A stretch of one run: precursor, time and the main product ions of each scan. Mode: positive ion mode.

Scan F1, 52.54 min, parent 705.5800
```
{184.072, 100}
{185.076, 26}
{186.077, 11}
{124.999, 2}
```

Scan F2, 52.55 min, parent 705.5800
```
{184.011, 100}
{184.997, 29}
{687.733, 14}
{186.013, 11}
{686.735, 3}
```

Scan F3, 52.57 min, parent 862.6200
```
{844.733, 100}
{731.633, 57}
{520.540, 35}
{538.594, 12}
{730.639, 10}
{845.820, 3}
{745.831, 3}
{678.053, 3}
{502.578, 2}
{700.763, 2}
{682.699, 2}
{689.667, 2}
{843.274, 1}
{802.962, 1}
{671.613, 1}
{223.176, 1}
{523.530, 1}
{732.713, 1}
```

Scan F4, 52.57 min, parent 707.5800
```
{184.072, 100}
{186.077, 46}
{185.076, 45}
{187.080, 13}
{124.999, 7}
{127.003, 3}
{188.082, 2}
{126.003, 1}
{104.106, 1}
{98.984, 1}
```

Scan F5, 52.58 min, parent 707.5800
```
{184.023, 100}
{185.025, 53}
{186.039, 52}
{689.671, 26}
{187.063, 14}
{188.019, 4}
{688.806, 3}
{647.709, 2}
{583.632, 2}
{687.807, 1}
{648.734, 1}
```

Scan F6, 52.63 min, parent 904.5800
```
{644.658, 100}
{886.730, 45}
{787.738, 41}
{887.788, 40}
{627.760, 21}
{645.766, 11}
{845.792, 11}
{858.867, 10}
{759.780, 9}
{806.749, 8}
{816.564, 8}
{774.690, 7}
{846.495, 7}
{662.845, 7}
{743.450, 7}
{882.300, 7}
{721.790, 7}
{873.787, 6}
{666.686, 6}
{719.747, 6}
{718.814, 6}
{704.709, 6}
```

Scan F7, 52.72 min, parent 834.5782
```
{675.580, 100}
{703.650, 57}
{676.627, 41}
{704.583, 38}
{720.575, 20}
{184.020, 19}
{647.523, 17}
{788.694, 17}
{674.584, 12}
{563.441, 10}
{660.524, 10}
{692.547, 9}
{702.656, 7}
{662.548, 5}
{633.540, 4}
{576.480, 2}
{646.585, 2}
{661.606, 2}
{605.249, 2}
{632.474, 1}
{222.102, 1}
{705.324, 1}
```

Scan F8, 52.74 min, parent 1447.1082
```
{927.757, 100}
{744.683, 87}
{703.666, 60}
{927.096, 12}
{758.778, 11}
{743.763, 5}
{928.579, 3}
{717.687, 3}
{685.575, 2}
{886.765, 2}
{704.598, 2}
{868.769, 2}
{925.733, 2}
{742.724, 2}
{745.586, 1}
{1388.282, 1}
{847.846, 1}
{702.773, 1}
{756.746, 1}
{705.631, 1}
```

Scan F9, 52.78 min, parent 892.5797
```
{761.691, 100}
{874.771, 48}
{760.749, 28}
{632.761, 22}
{833.809, 15}
{875.668, 14}
{857.481, 8}
{832.813, 7}
{834.864, 7}
{823.671, 7}
{563.390, 7}
{847.043, 6}
{184.041, 6}
{851.548, 6}
{704.546, 6}
{762.501, 5}
{793.882, 5}
{714.456, 5}
{586.660, 5}
{656.805, 5}
{530.549, 5}
{652.536, 4}
```

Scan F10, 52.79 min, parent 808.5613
```
{650.533, 100}
{621.545, 71}
{649.577, 59}
{184.029, 55}
{666.538, 49}
{537.354, 47}
{762.702, 38}
{678.601, 27}
{648.638, 18}
{606.497, 16}
{620.651, 14}
{694.589, 14}
{222.052, 12}
{634.518, 11}
{677.588, 8}
{622.647, 7}
{726.632, 7}
{749.733, 7}
{477.394, 6}
{478.443, 6}
{341.210, 5}
{550.535, 4}
```

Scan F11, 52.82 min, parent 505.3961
```
{487.509, 100}
{488.526, 20}
{496.884, 17}
{283.172, 12}
{266.334, 8}
{417.165, 8}
{469.397, 8}
{446.440, 7}
{184.078, 6}
{447.535, 6}
{267.330, 5}
{449.551, 5}
{351.418, 5}
{384.381, 5}
{445.490, 3}
{393.293, 3}
{163.097, 3}
{281.103, 2}
{282.179, 2}
{321.370, 2}
{463.681, 2}
{415.197, 2}
```

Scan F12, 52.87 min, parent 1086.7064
```
{600.696, 100}
{703.736, 98}
{582.621, 34}
{924.821, 28}
{762.758, 25}
{1068.984, 21}
{826.619, 13}
{722.766, 10}
{827.489, 8}
{744.741, 8}
{735.157, 5}
{601.679, 5}
{736.191, 5}
{1078.002, 5}
{761.979, 5}
{959.886, 4}
{704.664, 4}
{1050.758, 4}
{705.356, 3}
{730.738, 3}
{706.125, 3}
{1051.420, 3}
```

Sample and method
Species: Homo sapiens
Mass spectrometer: LTQ Orbitrap Velos
Preparation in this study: MPLEx chloroform/methanol extraction of cells; lipid (organic) phase dried and analysed by reversed-phase LC-MS/MS on LTQ Orbitrap Velos, positive mode, HSS T3 column.
Study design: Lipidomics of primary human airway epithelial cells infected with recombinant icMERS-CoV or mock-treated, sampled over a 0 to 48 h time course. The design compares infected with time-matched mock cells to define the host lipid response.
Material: primary human airway epithelial cells
Time: 48 h
Extract: MPLEx chloroform/methanol, lipid phase
Method: lipidomics, positive mode, LC-MS/MS, LTQ Orbitrap Velos
Treatment: icMERS-CoV infection
Title: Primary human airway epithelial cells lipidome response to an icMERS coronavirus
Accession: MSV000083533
